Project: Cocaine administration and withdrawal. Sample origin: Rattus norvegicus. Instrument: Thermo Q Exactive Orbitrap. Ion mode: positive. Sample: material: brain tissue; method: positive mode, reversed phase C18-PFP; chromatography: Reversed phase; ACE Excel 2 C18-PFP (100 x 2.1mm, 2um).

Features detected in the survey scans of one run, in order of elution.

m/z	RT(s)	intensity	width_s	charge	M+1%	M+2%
932.9	267	5.8e4	2	-	-	-
944.3	267	5.7e4	2	-	-	-
951.6	267	4.8e4	5	1	60	-
881.9	267	4.7e4	3	1	63	-
788.9	267	4.3e4	2	-	-	-
878.8	267	4.0e4	4	-	-	-
769.9	267	3.9e4	3	1	77	-
236.0	267	3.5e4	3	-	-	-
858.1	267	3.3e4	3	1	65	-
899.8	267	3.1e4	3	-	-	-
959.0	267	3.0e4	3	-	-	-
976.8	267	2.9e4	3	1	71	-
204.2	267	8.1e4	6	-	-	-
932.5	267	7.0e4	3	-	-	-
507.0	267	6.6e4	2	-	-	-
670.0	267	6.3e4	2	-	-	-
892.5	267	6.0e4	3	-	-	-
995.2	267	5.3e4	3	-	-	-
884.5	267	4.4e4	3	-	-	-
508.2	267	4.4e4	2	-	-	-
851.2	267	3.9e4	2	-	-	-
968.1	267	3.6e4	3	-	-	-
815.4	267	3.5e4	2	-	-	-
879.4	267	3.0e4	4	1	85	-
948.0	267	2.9e4	2	-	-	-
931.6	267	2.9e4	2	-	-	-
494.0	267	2.9e4	4	-	-	-
777.9	267	2.7e4	3	-	-	-
465.4	268	1.1e5	3	1	17	-
803.8	268	1.0e5	2	1	16	-
871.2	268	7.8e4	3	-	-	-
255.1	268	7.2e4	2	-	-	-
819.1	268	7.0e4	3	1	64	-
997.7	268	6.0e4	4	-	-	-
938.4	268	5.2e4	3	1	57	-
283.9	268	5.0e4	3	-	-	-
470.8	268	4.6e4	2	1	31	-
968.9	268	4.4e4	3	-	-	-
890.4	268	3.9e4	4	-	-	-
519.4	268	3.8e4	3	-	-	-
501.0	268	3.8e4	3	-	-	-
808.7	268	3.6e4	3	-	-	-
887.3	268	3.5e4	5	-	-	-
886.6	268	3.3e4	3	-	-	-
962.9	268	3.0e4	6	-	-	-
883.5	268	2.8e4	3	-	-	-
942.9	268	2.8e4	2	-	-	-
509.5	268	2.7e4	4	1	51	-
247.1	268	1.1e5	2	1	25	-
865.8	268	1.0e5	2	-	-	-
816.7	268	9.3e4	2	1	38	-
517.9	268	6.9e4	2	-	-	-
809.1	268	6.1e4	3	-	-	-
871.6	268	5.0e4	3	-	-	-
805.3	268	4.9e4	2	-	-	-
811.9	268	4.9e4	2	1	53	-
464.9	268	4.7e4	3	-	-	-
855.8	268	3.6e4	4	-	-	-
896.1	268	3.2e4	2	-	-	-
830.5	268	3.1e4	2	-	-	-
910.7	268	3.0e4	2	-	-	-
962.2	268	3.0e4	2	-	-	-
504.9	268	3.0e4	3	-	-	-
926.2	268	2.9e4	4	-	-	-
387.8	268	2.8e4	2	-	-	-
803.3	269	9.4e4	2	-	-	-
449.4	269	9.1e4	2	-	-	-
529.0	269	6.7e4	2	-	-	-
450.5	269	5.3e4	2	-	-	-
872.8	269	4.5e4	3	1	84	-
815.8	269	3.9e4	3	-	-	-
823.6	269	3.8e4	4	1	64	-
684.4	269	3.7e4	2	-	-	-
936.6	269	3.6e4	2	-	-	-
520.4	269	3.3e4	2	-	-	-
818.7	269	3.1e4	4	-	-	-
702.3	269	3.0e4	3	-	-	-
884.9	269	2.9e4	2	-	-	-
796.9	269	2.9e4	3	-	-	-
905.8	269	2.9e4	4	-	-	-
210.2	269	9.4e4	2	-	-	-
231.2	269	6.0e4	2	-	-	-
268.1	269	4.7e4	4	-	-	-
389.3	269	4.2e4	4	-	-	-
838.7	269	3.8e4	2	1	76	-
524.7	269	3.7e4	3	-	-	-
914.5	269	3.4e4	2	-	-	-
700.9	269	3.1e4	2	-	-	-
831.2	269	3.0e4	2	-	-	-
232.1	269	2.9e4	7	-	-	-
254.3	269	2.7e4	4	-	-	-
511.7	269	2.7e4	4	-	-	-
448.3	269	2.7e4	3	-	-	-
208.3	269	1.1e5	3	-	-	-
868.6	269	4.4e4	2	-	-	-
433.3	269	4.4e4	2	-	-	-
535.7	269	3.6e4	2	-	-	-
269.0	269	3.2e4	6	-	-	-
434.3	269	3.1e4	2	-	-	-
283.4	269	2.8e4	4	-	-	-
540.0	270	7.3e4	2	1	54	-
714.0	270	6.2e4	2	-	-	-
522.8	270	3.5e4	3	-	-	-
531.3	270	3.1e4	2	-	-	-
322.3	270	1.1e5	2	1	26	-
527.1	270	3.5e4	2	-	-	-
551.0	270	7.5e4	2	-	-	-
537.9	270	3.0e4	3	-	-	-
546.6	270	3.0e4	3	-	-	-
533.7	270	2.9e4	2	-	-	-
549.1	271	3.6e4	2	1	37	-
926.7	271	2.8e4	2	-	-	-
562.1	271	6.7e4	2	-	-	-
330.9	271	6.2e4	3	1	35	16
563.3	271	4.7e4	2	-	-	-
261.2	271	3.6e4	5	-	-	-
314.2	271	3.5e4	3	-	-	-
969.5	271	3.3e4	2	-	-	-
553.5	271	3.3e4	2	-	-	-
573.0	272	5.4e4	2	-	-	-
239.1	272	4.2e4	6	-	-	-
975.7	272	3.7e4	4	1	34	-
564.6	272	3.1e4	2	-	-	-
560.3	272	2.8e4	2	-	-	-
192.2	272	8.7e4	3	-	-	-
903.1	272	4.4e4	2	1	71	-
574.5	272	4.1e4	2	-	-	-
925.7	272	3.8e4	3	-	-	-
963.5	272	3.1e4	3	1	36	-
584.0	273	6.7e4	3	-	-	-
889.7	273	5.7e4	3	1	56	-
894.9	273	5.6e4	3	1	87	-
827.5	273	5.3e4	3	-	-	-
908.3	273	5.1e4	4	1	29	-
585.3	273	4.8e4	3	-	-	-
575.5	273	3.9e4	2	-	-	-
586.5	273	3.7e4	3	1	40	-
907.4	273	3.4e4	3	-	-	-
572.0	273	2.9e4	2	-	-	-
900.5	273	2.9e4	3	-	-	-
595.2	273	7.2e4	1	1	41	-
194.4	273	6.3e4	4	-	-	-
590.6	273	4.2e4	3	-	-	-
582.1	273	3.5e4	3	-	-	-
902.3	273	3.4e4	4	-	-	-
787.4	273	2.9e4	1	-	-	-
829.6	273	2.9e4	2	-	-	-
834.6	273	2.9e4	4	-	-	-
577.8	273	2.8e4	3	-	-	-
811.5	274	7.4e4	3	-	-	-
822.1	274	6.9e4	4	-	-	-
974.9	274	2.8e4	4	-	-	-
606.0	274	4.5e4	2	-	-	-
596.9	274	3.7e4	2	-	-	-
86.5	274	3.2e4	12	-	-	-
617.3	274	5.8e4	2	-	-	-
604.1	274	3.1e4	2	-	-	-
597.7	274	2.7e4	3	-	-	-
316.3	275	2.8e4	4	-	-	-
628.1	275	5.0e4	3	1	56	-
317.3	275	4.9e4	3	-	-	-
775.9	275	4.3e4	4	-	-	-
223.1	276	1.0e5	3	-	-	-
639.1	276	4.4e4	2	-	-	-
860.9	276	3.7e4	3	-	-	-
523.9	276	4.0e4	2	-	-	-
532.3	277	3.4e4	2	-	-	-
661.3	278	4.7e4	1	-	-	-
533.3	278	4.5e4	2	-	-	-
539.9	278	3.4e4	3	1	45	-
648.1	278	3.2e4	3	-	-	-
541.7	278	4.5e4	3	-	-	-
679.1	278	3.1e4	3	-	-	-
550.4	279	7.4e4	4	1	36	-
115.2	279	3.8e4	72	-	-	-
567.9	279	2.8e4	3	-	-	-
705.3	279	3.9e4	2	1	29	-
555.5	279	3.5e4	1	-	-	-
688.0	279	3.2e4	4	-	-	-
576.2	280	3.4e4	4	-	-	-
566.5	280	3.3e4	2	-	-	-
558.8	280	3.2e4	2	-	-	-
575.0	280	2.9e4	3	-	-	-
589.0	280	5.0e4	3	-	-	-
577.1	280	4.5e4	3	-	-	-
578.9	280	4.1e4	3	-	-	-
484.2	280	3.9e4	3	-	-	-
571.6	280	3.6e4	3	-	-	-
242.4	281	7.3e4	2	1	24	-
585.6	281	7.2e4	1	1	50	22
270.8	281	4.0e4	3	-	-	-
595.1	281	3.9e4	3	1	60	-
580.2	281	3.4e4	2	-	-	-
592.9	281	3.4e4	2	-	-	-
268.8	281	2.8e4	2	-	-	-
194.3	282	4.9e4	6	-	-	-
261.1	282	4.2e4	3	-	-	-
598.0	282	3.6e4	2	-	-	-
603.2	282	3.5e4	3	-	-	-
510.1	282	5.4e4	3	-	-	-
